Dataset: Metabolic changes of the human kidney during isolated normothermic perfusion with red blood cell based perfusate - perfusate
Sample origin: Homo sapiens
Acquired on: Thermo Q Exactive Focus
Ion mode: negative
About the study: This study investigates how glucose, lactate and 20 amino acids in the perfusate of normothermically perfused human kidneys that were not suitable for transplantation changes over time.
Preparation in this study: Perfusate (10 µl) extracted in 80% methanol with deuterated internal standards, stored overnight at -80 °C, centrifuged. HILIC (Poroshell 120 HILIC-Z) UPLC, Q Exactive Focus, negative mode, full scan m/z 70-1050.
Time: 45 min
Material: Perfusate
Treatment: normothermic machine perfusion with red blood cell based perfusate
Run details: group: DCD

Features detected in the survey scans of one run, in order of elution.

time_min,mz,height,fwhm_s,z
1.97,203.063,4.2e4,6,-
1.97,255.090,1.5e5,8,-
1.97,120.035,1.1e5,9,-
1.98,94.990,7.7e4,9,-
1.99,297.152,1.9e5,8,-
1.99,193.087,1.8e5,4,-
1.99,309.279,1.2e5,3,-
1.99,176.884,5.2e4,11,-
1.99,222.991,4.8e4,3,-
1.99,233.918,4.5e4,10,-
1.99,353.199,4.2e4,5,-
1.99,149.097,3.3e4,3,-
1.99,124.991,2.3e5,8,-
1.99,222.080,1.9e5,8,1
1.99,367.358,1.8e5,3,-
1.99,343.265,1.6e5,2,-
1.99,236.096,1.2e5,8,-
1.99,307.264,1.1e5,3,-
1.99,171.012,1.1e5,4,-
1.99,339.326,1.0e5,3,-
1.99,363.251,9.8e4,2,-
1.99,305.248,9.4e4,2,-
1.99,381.373,8.0e4,3,-
1.99,295.264,7.6e4,2,-
1.99,395.389,7.6e4,3,-
1.99,197.060,6.7e4,9,-
1.99,339.207,6.6e4,2,-
1.99,235.973,5.8e4,7,-
1.99,353.342,5.4e4,2,-
1.99,185.049,5.2e4,8,-
1.99,258.991,3.3e4,9,-
1.99,283.957,3.2e4,2,-
2.00,311.295,3.0e5,2,1
2.00,375.220,3.0e5,2,1
2.00,265.148,2.9e5,9,-
2.00,315.209,2.9e5,2,1
2.00,137.024,2.6e5,3,-
2.00,327.232,2.5e5,2,1
2.00,341.222,1.8e5,2,-
2.00,365.267,1.7e5,3,-
2.00,409.178,1.3e5,7,-
2.00,349.204,1.2e5,2,-
2.00,140.986,1.2e5,9,-
2.00,344.285,1.1e5,2,-
2.00,225.069,1.0e5,3,-
2.00,192.989,1.0e5,8,-
2.00,297.279,9.9e4,3,-
2.00,341.269,9.4e4,3,-
2.00,329.922,8.8e4,5,-
2.00,215.032,8.2e4,11,-
2.00,565.520,7.3e4,1,-
2.00,180.033,6.6e4,7,-
2.00,110.976,6.3e4,8,-
2.00,154.881,5.9e4,15,-
2.00,232.059,5.9e4,2,-
2.00,270.088,5.5e4,11,-
2.00,411.175,5.3e4,2,-
2.00,133.992,5.3e4,7,-
2.00,342.269,4.9e4,1,-
2.00,363.209,4.6e4,2,-
2.00,162.893,4.6e4,8,-
2.00,295.107,3.8e4,7,-
2.00,202.996,3.6e4,4,-
2.00,337.235,2.8e5,2,1
2.00,511.473,2.7e5,2,-
2.00,313.191,2.7e5,2,-
2.00,539.504,2.6e5,1,-
2.00,343.284,2.6e5,2,-
2.00,399.348,1.6e5,3,-
2.00,542.318,1.4e5,2,-
2.00,537.488,1.1e5,1,-
2.00,365.236,9.7e4,1,-
2.00,427.379,9.7e4,2,-
2.00,293.179,9.6e4,7,-
2.00,329.269,9.5e4,3,-
2.00,279.993,9.4e4,2,-
2.00,570.350,9.2e4,2,-
2.00,337.205,8.9e4,2,-
2.00,309.174,8.7e4,8,-
2.00,246.074,8.4e4,2,-
2.00,250.112,7.7e4,3,-
2.00,289.193,7.2e4,2,-
2.00,407.163,7.1e4,7,-
2.00,439.969,6.8e4,5,-
2.00,287.055,6.7e4,2,-
2.00,561.486,6.7e4,1,-
2.00,303.039,6.7e4,2,-
2.00,446.188,6.6e4,7,-
2.00,268.801,6.0e4,15,-
2.00,76.970,5.7e4,9,-
2.00,179.057,5.5e4,4,-
2.00,285.133,5.3e4,1,-
2.00,332.173,5.3e4,2,-
2.00,119.976,4.5e4,7,-
2.00,421.330,4.2e4,2,-
2.00,218.991,4.1e4,2,-
2.00,395.987,3.4e4,7,-
2.00,609.140,3.2e4,2,-
2.00,155.046,3.2e4,10,-
2.01,349.352,2.7e5,2,-
2.01,280.991,2.6e5,2,-
2.01,510.611,2.4e5,2,-
2.01,111.020,2.0e5,35,-
2.01,239.201,1.9e5,2,-
2.01,313.386,1.8e5,2,-
2.01,301.238,1.8e5,2,-
2.01,449.218,1.8e5,3,1
2.01,327.253,1.6e5,2,-
2.01,336.374,1.5e5,2,-
2.01,217.061,1.4e5,9,-
2.01,315.041,1.4e5,8,-
2.01,323.189,1.3e5,2,-
2.01,263.023,1.3e5,3,-
2.01,404.014,1.2e5,10,-
2.01,398.486,1.2e5,3,-
2.01,152.002,1.1e5,2,-
2.01,251.352,9.2e4,2,-
2.01,302.984,8.5e4,3,-
2.01,326.047,8.4e4,5,-
2.01,425.363,8.2e4,3,-
2.01,428.174,7.9e4,1,-
2.01,397.332,7.3e4,2,-
2.01,210.842,7.3e4,20,-
2.01,226.007,7.0e4,2,-
2.01,378.312,6.8e4,1,-
2.01,289.341,6.4e4,2,-
2.01,214.047,6.3e4,3,-
2.01,251.202,6.3e4,2,-
2.01,313.238,5.6e4,4,-
2.01,187.028,5.5e4,2,-
2.01,377.450,5.4e4,1,-
2.01,136.028,5.2e4,9,-
2.01,276.931,4.9e4,10,-
2.01,88.004,3.9e4,8,-
2.01,427.114,3.5e4,10,-
2.01,371.161,3.4e4,9,-
2.01,290.347,3.1e5,2,-
2.01,213.186,2.3e5,3,-
2.01,225.186,2.2e5,2,-
2.01,452.192,1.5e5,3,-
2.01,338.961,1.2e5,3,-
2.01,187.097,1.1e5,3,-
2.01,312.329,1.0e5,2,-
2.01,292.344,9.2e4,2,-
2.01,187.051,8.7e4,3,-
2.01,300.376,7.9e4,3,-
2.01,167.034,7.0e4,2,-
2.01,110.899,6.6e4,14,-
2.01,229.058,6.5e4,3,-
2.01,173.082,5.8e4,5,-
2.01,208.845,5.7e4,19,-
2.01,541.456,5.5e4,1,-
2.01,340.958,5.2e4,2,-
2.01,219.058,4.6e4,9,-
2.01,131.957,4.3e4,10,-
2.01,449.362,4.1e4,6,-
2.02,297.243,2.3e5,4,1
2.02,272.063,1.4e5,5,-
2.02,143.071,1.2e5,4,-
2.02,411.119,9.8e4,6,-
2.02,197.154,5.2e4,2,-
2.02,222.314,5.0e4,2,-
2.02,179.108,3.8e4,2,-
2.02,165.055,3.7e4,6,-
2.02,152.883,2.2e5,12,-
2.02,150.886,1.9e5,13,-
2.02,185.154,1.5e5,4,-
2.02,172.142,1.5e5,4,-
2.02,174.887,1.5e5,11,-
2.02,178.054,1.1e5,2,-
2.02,145.050,1.1e5,2,-
2.02,183.139,7.9e4,3,-
2.02,169.063,5.3e4,10,-
2.02,117.983,3.9e4,9,-
2.03,411.194,1.7e5,2,1
2.03,241.012,1.2e5,5,-
2.03,108.902,9.2e4,136,-
2.03,299.259,8.4e4,4,-
2.03,437.972,7.3e4,5,-
2.03,169.007,5.5e4,5,-
2.03,177.905,5.1e4,2,-
2.03,197.038,5.1e4,11,-
2.03,201.906,5.0e4,2,-
2.03,384.007,4.6e4,11,-
2.03,212.839,4.0e4,18,-
2.03,231.921,3.6e4,9,-
2.04,248.973,1.9e5,51,-
2.04,435.238,1.2e5,3,-
2.04,152.035,1.1e5,4,-
2.04,165.894,7.6e4,5,-
2.04,163.896,6.6e4,6,-
2.04,295.227,5.5e4,4,-
2.04,208.789,4.7e4,6,-
2.04,407.033,3.6e4,3,-
2.04,269.212,8.4e4,4,-
2.04,194.093,5.9e4,28,-
2.04,217.144,5.0e4,4,-
2.04,161.071,5.0e4,9,-
2.04,153.092,4.9e4,3,-
2.05,266.187,6.5e4,12,-
2.05,116.010,5.6e4,25,-
2.05,236.105,3.5e4,3,-
2.05,221.104,1.8e5,33,-
2.05,433.087,1.3e5,6,-
2.05,219.175,8.8e4,66,-
2.05,119.061,8.3e4,26,-
2.05,138.875,8.1e4,11,-
2.05,155.108,7.2e4,5,-
2.05,126.905,5.5e4,4,-
2.05,164.091,5.5e4,22,-
2.05,201.149,4.8e4,4,-
2.05,249.113,4.6e4,3,-
2.05,233.918,4.4e4,9,-
2.05,140.009,3.7e4,10,-
2.06,201.066,2.0e5,5,-
2.06,271.228,1.9e5,4,1
2.06,189.113,1.4e5,4,-
2.06,352.057,1.4e5,3,-
2.06,153.868,1.3e5,9,-
2.06,189.139,1.2e5,40,-
2.06,161.108,1.2e5,6,-
2.06,277.202,1.1e5,2,-
2.06,243.196,8.8e4,5,-
2.06,180.842,8.1e4,5,-
2.06,167.108,7.2e4,5,-
2.06,180.078,6.1e4,11,-
2.06,211.095,5.7e4,3,-
2.06,356.170,5.6e4,4,-
2.06,71.013,4.7e4,3,-
2.06,125.097,4.4e4,5,-
2.06,191.107,4.4e4,10,-
2.06,241.181,4.4e4,4,-
2.06,134.853,4.2e4,4,-
2.06,199.133,4.2e4,9,-
2.06,134.080,4.1e4,13,-
2.06,261.821,3.8e4,2,-
2.06,215.074,3.8e4,12,-
2.06,237.061,3.8e4,4,-
2.06,311.222,3.7e4,6,-
2.06,196.910,3.6e4,6,-
2.06,329.152,1.9e5,4,1
2.06,595.493,1.3e5,8,1
2.06,169.834,1.1e5,20,-
2.06,432.151,9.3e4,11,-
2.06,309.204,9.2e4,3,-
2.06,196.903,8.7e4,23,-
2.06,155.866,8.3e4,6,-
2.06,416.184,8.0e4,3,-
2.06,213.149,6.7e4,9,-
2.06,178.844,6.5e4,5,-
2.06,305.198,6.5e4,2,-
2.06,127.001,5.9e4,10,-
2.06,319.152,5.6e4,5,-
2.06,235.120,5.5e4,28,-
2.06,150.075,4.8e4,5,-
2.06,440.228,4.1e4,3,-
2.06,577.483,3.8e4,5,-
2.06,176.817,3.6e4,4,-
2.07,193.108,1.8e5,4,-
2.07,435.084,1.1e5,7,-
2.07,158.956,8.7e4,46,-
2.07,164.035,5.0e4,9,-
2.07,227.129,4.9e4,19,-
2.07,134.936,4.3e4,8,-
2.07,575.466,4.1e4,6,-
2.07,333.131,4.1e4,8,-
2.07,135.045,3.3e4,12,-
2.07,354.138,5.1e4,8,-
2.07,294.080,4.8e4,5,-
2.07,447.347,3.9e4,6,-
2.07,257.820,3.8e4,7,-
2.07,259.820,3.8e4,3,-
2.08,167.837,8.9e4,14,-
2.08,178.815,4.8e4,5,-
2.08,140.872,4.8e4,8,-
2.08,134.853,3.9e4,7,-
2.08,183.102,3.7e4,6,-
2.08,136.878,6.2e4,10,-
2.08,155.108,5.0e4,4,-
2.08,270.798,4.6e4,18,-
2.09,246.117,5.1e4,5,-
2.09,137.072,4.3e4,15,-
2.09,131.062,3.3e4,2,-
2.10,74.033,4.5e4,38,-
2.10,171.831,7.3e4,17,-
2.10,173.118,5.9e4,25,-
2.10,285.087,4.2e4,4,-
2.10,258.821,3.3e4,3,-
2.11,221.082,2.4e5,7,1
2.11,403.176,1.1e5,6,1
2.11,192.911,1.0e5,43,-
2.11,593.478,8.3e4,9,1
2.11,228.963,3.8e4,13,-
2.11,226.966,3.4e4,10,-
2.12,101.061,2.6e5,12,-
2.12,539.431,3.7e4,7,-
2.12,235.800,3.6e4,12,-
2.12,231.802,8.1e4,12,-
2.12,232.801,6.0e4,9,-
2.12,125.900,4.5e4,9,-
2.12,238.801,4.1e4,16,-
2.12,192.078,3.7e4,42,-
2.12,163.076,3.7e4,33,-
2.12,151.043,3.6e4,19,-
2.13,234.802,8.8e4,13,-
2.13,215.165,5.1e4,12,-
2.14,185.118,2.1e5,22,-
2.14,201.113,7.8e4,11,-
2.14,233.799,6.4e4,10,-
2.14,165.092,4.9e4,9,-
2.14,236.804,3.6e4,13,-
2.14,238.796,3.5e4,13,-
2.14,255.090,3.2e4,10,-
2.15,230.801,1.1e5,15,-
2.15,228.803,7.6e4,12,-
2.15,181.087,4.1e4,10,-
2.15,125.900,4.0e4,10,-
2.15,171.102,3.0e5,40,-
2.15,195.905,3.0e5,77,-
2.15,236.799,9.7e4,15,-
2.16,159.048,5.2e4,9,-
2.16,127.076,4.2e4,17,-
2.17,259.028,4.6e4,15,-
2.17,196.854,4.2e4,22,-
2.17,453.085,3.9e4,35,-
2.18,239.092,1.0e5,13,-
2.18,324.230,3.4e4,8,-
2.18,221.118,3.4e4,12,-
2.20,159.156,5.0e4,21,-
2.20,178.859,1.8e5,94,-
2.21,182.861,1.1e5,94,-
2.21,232.801,6.4e4,7,-
2.21,234.797,3.9e4,13,-
2.21,280.784,3.3e4,21,-
2.22,156.005,3.7e4,27,-
2.22,162.933,3.8e4,4,-
2.23,248.080,3.6e4,8,-
2.24,179.860,9.8e4,94,-
2.24,182.856,8.5e4,93,-
2.24,451.233,5.5e4,13,1
2.24,184.858,3.9e4,94,-
2.25,177.860,1.7e5,94,-
2.25,427.189,1.7e5,11,1
2.25,136.863,1.6e5,73,-
2.25,176.859,1.3e5,93,-
2.25,223.110,3.7e4,11,-
2.25,180.859,2.7e5,94,-
2.25,174.861,1.6e5,93,-
2.26,172.106,3.6e4,21,-
2.26,429.185,5.3e4,11,-
2.28,179.856,4.8e4,21,-
2.28,125.900,3.4e4,7,-
2.29,113.097,1.9e5,23,-
2.29,168.999,1.1e5,17,-
2.29,158.090,5.7e4,23,-
2.30,183.934,3.4e4,24,-
2.31,159.048,4.7e4,11,-
2.31,204.976,7.2e4,10,-
2.32,229.020,5.2e4,11,-
2.32,83.033,6.1e4,77,-
2.37,277.086,3.7e4,26,-
2.40,159.157,4.5e4,7,-
2.43,162.933,3.3e4,5,-
2.47,162.933,3.3e4,5,-
2.52,343.025,4.4e4,39,-
2.52,232.801,3.6e4,9,-
2.53,136.898,5.1e4,3,-
2.55,159.157,3.8e4,4,-
2.58,187.002,1.7e5,18,-
2.60,159.050,4.8e4,7,-
2.61,177.127,2.1e5,44,-
2.61,189.000,5.5e4,18,-
2.61,168.030,4.3e4,13,-
2.61,302.066,3.6e4,35,-
2.63,242.176,1.3e5,42,1
2.63,278.152,4.6e4,19,-
2.63,153.055,3.7e4,35,-
2.65,178.131,3.2e4,21,-
2.67,161.107,7.7e4,49,-
2.68,232.801,3.5e4,12,-
2.69,113.061,1.2e5,33,-
2.69,196.082,5.9e4,39,-
2.69,197.076,2.2e5,37,-
2.71,249.063,3.6e4,16,-
2.82,232.801,3.5e4,18,-
2.83,147.045,1.1e5,22,-
2.88,118.001,1.2e5,94,-
2.91,198.934,8.5e4,91,-
2.92,216.961,4.6e4,20,-
2.93,248.080,3.2e4,10,-
2.94,181.857,3.8e4,93,-
2.95,281.036,1.9e5,23,-
2.95,88.012,7.7e4,40,-
2.95,230.990,6.5e4,20,-
2.96,151.061,1.2e5,25,-
2.96,320.143,9.0e4,24,-
2.96,267.073,1.5e5,22,-
2.96,222.080,6.5e4,66,-
3.00,355.116,1.4e5,25,-
3.00,280.042,6.2e4,20,-
